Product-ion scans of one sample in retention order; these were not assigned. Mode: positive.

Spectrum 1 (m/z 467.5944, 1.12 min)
81.034 6
83.062 2
84.082 2
101.072 2
110.073 3
112.052 25
116.072 3
119.037 3
129.066 2
129.102 5
133.063 3
136.062 100
137.047 4
137.066 9
152.056 4
161.061 3
199.111 2
204.135 4
216.089 20
217.090 5
332.076 2

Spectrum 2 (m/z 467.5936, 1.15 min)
81.036 7
84.082 4
110.072 7
112.052 22
129.104 4
136.063 100
137.064 9
152.060 6
159.078 4
216.087 22
217.090 5

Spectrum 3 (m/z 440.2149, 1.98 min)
110.072 100
111.076 7
116.072 5
143.119 41
144.122 6
156.079 11
162.104 21
171.112 22
176.083 5
190.102 6
199.109 35
217.120 56
218.122 13
221.104 29
227.104 32
228.105 8
235.120 21
239.115 14
249.100 15
250.084 6
255.147 9
267.110 25
274.131 5
336.166 7
346.154 9
350.148 7
354.177 9
355.165 19
355.663 8
356.146 24
357.147 6
368.160 6
378.140 13
396.154 20
397.154 7
424.145 18

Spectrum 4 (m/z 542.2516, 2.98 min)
84.081 3
101.070 3
102.056 6
110.073 3
129.104 5
130.048 3
130.088 4
136.076 45
147.116 4
152.057 6
173.057 8
173.126 3
178.087 8
183.113 3
201.092 3
201.121 3
223.108 100
224.112 10
225.120 4
234.146 10
235.144 4
236.152 3
244.131 6
251.103 19
252.107 3
272.126 3
284.089 3
302.102 9
303.103 3
305.187 4
344.192 7
345.176 7
362.207 4
373.133 6
398.212 3
433.241 4

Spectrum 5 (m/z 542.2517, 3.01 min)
87.055 2
101.071 2
102.056 3
127.052 2
129.103 5
130.089 2
136.076 26
137.078 2
147.112 3
157.097 2
160.078 5
173.057 8
178.087 10
198.088 2
200.104 3
201.089 3
201.123 3
223.109 100
224.112 20
225.116 2
234.146 10
235.145 4
244.131 3
245.078 5
251.104 19
252.106 2
272.125 4
302.098 8
316.115 3
327.132 2
344.193 3
345.141 2
345.178 8
362.205 5
373.135 7
433.240 6

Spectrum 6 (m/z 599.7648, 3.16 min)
101.072 3
102.057 3
119.050 2
129.104 5
130.052 5
130.087 2
136.076 100
137.080 9
145.061 2
147.113 3
152.058 4
173.056 7
175.072 9
185.058 3
200.104 2
201.088 3
203.067 8
216.100 2
216.135 2
223.110 4
234.146 9
235.146 11
236.146 2
245.078 3
302.100 9
320.126 4
338.136 3
344.194 4
345.177 8
348.120 18
349.120 4
362.205 4
366.129 7
373.138 7
433.240 6
562.282 4

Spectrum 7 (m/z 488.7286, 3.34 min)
101.071 2
103.055 2
115.087 2
120.082 100
121.085 10
129.067 5
140.083 4
158.093 5
173.057 4
175.120 12
177.103 12
191.119 6
205.098 5
212.141 3
219.114 2
230.151 2
231.062 2
244.094 3
255.146 27
256.149 4
272.173 9
276.135 7
288.084 8
326.183 3
343.210 23
344.213 4
359.121 4
458.236 11
459.239 3

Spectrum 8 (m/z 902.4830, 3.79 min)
173.093 9
185.092 8
215.140 8
243.135 8
286.177 20
304.151 74
305.153 10
308.161 6
314.171 14
326.172 16
344.184 13
357.214 15
375.189 41
376.191 7
379.197 8
397.209 40
398.212 8
415.219 57
416.224 11
468.247 24
469.249 7
486.256 49
487.261 14
488.270 7
500.307 13
510.293 15
528.303 43
529.305 12
554.322 8
571.345 14
581.329 27
582.332 9
599.340 100
600.343 33
601.343 6
902.482 30

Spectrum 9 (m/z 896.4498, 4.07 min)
136.078 6
175.118 6
201.125 4
213.087 6
215.140 14
223.109 62
224.111 8
229.156 18
242.114 5
251.104 68
252.106 12
287.137 6
373.207 4
380.147 100
381.147 18
382.152 6
398.168 12
465.234 6
475.226 28
476.226 7
493.229 17
494.232 8
497.234 10
588.310 10
610.320 8
649.840 33
650.339 19
650.839 8
689.358 23
690.357 10
706.379 11
706.882 10
707.377 4
802.439 17
803.442 6
896.450 17

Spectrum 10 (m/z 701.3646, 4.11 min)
84.082 27
86.098 52
102.055 28
110.072 21
120.067 37
120.080 33
129.103 65
136.076 39
157.098 16
173.130 44
184.072 25
185.057 20
186.125 20
201.125 37
202.084 48
203.103 15
214.120 32
215.141 18
219.134 25
226.119 19
228.136 22
230.078 100
243.146 31
259.094 22
299.209 19
315.165 14
327.204 15
342.095 18
356.230 17
359.121 58
469.312 22
488.165 42
489.166 15
583.358 15
592.299 14
601.249 15

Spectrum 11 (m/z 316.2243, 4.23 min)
75.054 3
86.097 71
87.101 5
110.070 3
112.025 3
120.080 10
129.101 3
136.074 4
142.031 5
143.119 100
146.119 22
160.076 4
170.028 29
170.059 4
172.025 5
180.090 6
226.091 7
231.115 5

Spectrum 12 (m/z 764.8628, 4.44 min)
86.097 4
101.072 4
104.053 5
120.082 13
160.079 2
186.124 2
187.109 100
188.110 8
213.086 2
214.155 2
215.086 3
221.128 3
230.115 3
233.097 2
242.154 2
245.134 2
249.123 3
251.122 3
262.119 5
277.122 3
279.118 2
286.176 4
343.144 10
343.199 3
360.153 3
361.155 13
362.160 3
363.166 5
378.166 2
462.234 2
474.239 9
475.242 3
492.206 3
591.272 2
605.277 5
752.342 3

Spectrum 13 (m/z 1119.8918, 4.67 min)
86.099 11
215.141 10
219.081 73
220.083 8
315.167 8
326.171 9
386.202 13
402.163 8
415.184 8
439.255 8
455.222 10
483.225 25
501.229 40
502.236 11
515.242 16
586.320 11
587.323 8
596.305 22
597.305 7
614.315 100
615.316 25
616.318 9
625.324 7
656.300 7
853.437 14
874.371 81
875.368 31
876.369 11
939.484 7
954.496 7
975.416 22
976.423 18
1052.571 12
1053.569 8
1076.463 33
1077.473 15

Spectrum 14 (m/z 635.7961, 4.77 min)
86.097 5
101.072 3
104.054 5
120.082 17
150.059 2
172.116 4
217.138 16
229.120 2
235.109 8
240.100 4
245.133 6
247.112 100
248.115 13
249.112 6
258.110 6
261.162 2
263.103 6
276.135 4
277.120 5
360.160 15
361.162 3
376.189 2
387.167 3
389.218 2
392.146 7
405.178 8
479.234 3
507.227 4
520.203 4

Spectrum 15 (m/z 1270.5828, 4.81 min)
247.112 20
276.137 13
277.120 6
360.160 12
360.193 7
389.220 10
392.142 8
392.195 6
405.178 19
406.183 9
503.226 9
507.223 10
520.205 6
552.252 7
633.287 7
636.271 11
667.260 6
731.340 7
764.324 17
765.334 12
780.361 22
781.366 10
883.405 11
893.390 8
893.436 12
911.395 60
912.400 32
913.409 15
996.488 12
1006.487 6
1007.468 6
1024.482 100
1025.485 60
1026.480 22
1027.492 6
1270.583 33

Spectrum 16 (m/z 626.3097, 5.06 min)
129.103 2
162.023 3
179.049 7
233.060 2
289.944 3
308.094 3
394.973 2
456.991 3
476.996 3
477.993 3
478.991 6
540.004 3
541.009 11
542.010 3
559.017 4
622.024 4
623.032 100
624.033 27

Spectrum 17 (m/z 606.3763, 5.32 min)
86.097 4
104.108 27
110.071 3
125.000 5
129.105 3
136.079 2
159.092 3
184.074 100
185.077 9
186.086 2
201.125 3
258.110 3
303.273 3
331.266 5
545.272 2
570.350 3
588.365 50
589.367 18
606.378 11

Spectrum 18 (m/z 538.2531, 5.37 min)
86.096 4
123.083 3
173.129 3
184.075 6
185.076 3
502.235 8
520.241 15
521.247 4
522.246 4
538.252 100

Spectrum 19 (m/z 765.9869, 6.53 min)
86.098 4
104.107 45
105.111 3
146.983 8
184.073 22
313.274 8
314.281 2
459.248 100
460.253 20
461.253 5
496.337 8
497.346 2
515.311 2
518.322 94
519.327 29
520.331 6
522.356 2

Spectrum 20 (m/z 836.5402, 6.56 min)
86.098 2
104.108 24
146.983 3
313.274 2
459.249 61
460.253 13
518.322 100
519.327 28
520.266 2
520.330 5

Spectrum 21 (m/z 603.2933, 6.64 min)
86.099 4
98.985 5
104.108 15
133.104 4
155.010 9
159.094 5
171.123 5
184.074 100
185.075 9
287.240 7
327.283 4
477.193 5
485.264 30
486.272 7
544.335 11
545.335 4

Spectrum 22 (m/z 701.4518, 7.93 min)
184.074 42
185.077 2
373.212 100
374.216 21
375.216 3

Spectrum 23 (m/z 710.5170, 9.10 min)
184.073 8
548.474 2
708.954 2
710.517 100

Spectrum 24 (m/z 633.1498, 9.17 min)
252.273 4
264.271 14
265.276 5
300.057 4
633.151 100

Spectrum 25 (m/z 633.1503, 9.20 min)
184.889 6
226.956 5
264.270 28
265.267 7
282.280 6
633.150 100

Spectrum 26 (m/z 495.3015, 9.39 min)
104.109 3
184.073 14
184.889 9
495.300 100

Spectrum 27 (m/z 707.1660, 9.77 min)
125.002 2
184.074 100
185.078 11
216.924 2
707.168 37

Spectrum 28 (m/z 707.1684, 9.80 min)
125.003 3
176.067 2
184.074 100
184.889 2
185.077 11
200.953 4
284.817 2
707.168 52

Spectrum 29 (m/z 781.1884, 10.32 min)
80.947 5
82.945 4
184.074 13
206.892 5
216.923 16
218.920 5
224.067 4
226.952 7
284.816 5
299.062 5
342.773 4
355.074 5
356.074 4
357.070 4
779.504 4
781.186 100

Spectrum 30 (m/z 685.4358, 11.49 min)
685.436 100

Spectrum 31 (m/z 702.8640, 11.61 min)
90.980 8
158.965 24
176.067 3
226.952 100
227.958 4
294.939 5
362.926 14
700.592 4

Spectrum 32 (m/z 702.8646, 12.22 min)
90.978 8
158.965 29
226.953 100
227.958 6
294.940 4
298.030 3
362.926 15
430.911 6

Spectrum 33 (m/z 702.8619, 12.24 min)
90.977 13
158.966 24
226.953 100
227.957 4
294.940 8
362.926 14
430.914 4

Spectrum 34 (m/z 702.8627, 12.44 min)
90.977 7
158.964 25
226.952 100
227.956 4
294.939 4
362.927 16
430.914 8

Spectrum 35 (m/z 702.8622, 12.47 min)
90.977 7
158.964 29
184.075 47
226.952 100
291.903 2
294.940 8
362.925 17
430.913 4

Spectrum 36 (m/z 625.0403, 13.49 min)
393.971 3
455.988 2
475.993 3
477.990 5
540.006 12
558.017 4
622.029 100
623.032 17

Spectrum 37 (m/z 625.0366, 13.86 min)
393.970 2
455.988 2
475.994 3
477.990 4
540.006 12
558.017 3
622.029 100
623.032 18

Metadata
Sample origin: Kyphosus
Acquired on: maXis
Sample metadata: extract: 50% MeOH/H2O; gut section: pyloric caeca; method: polar C18, ESI positive, DDA, maXis HD; material: gut digesta
Title: Fishgut Samples from Kona June 2019
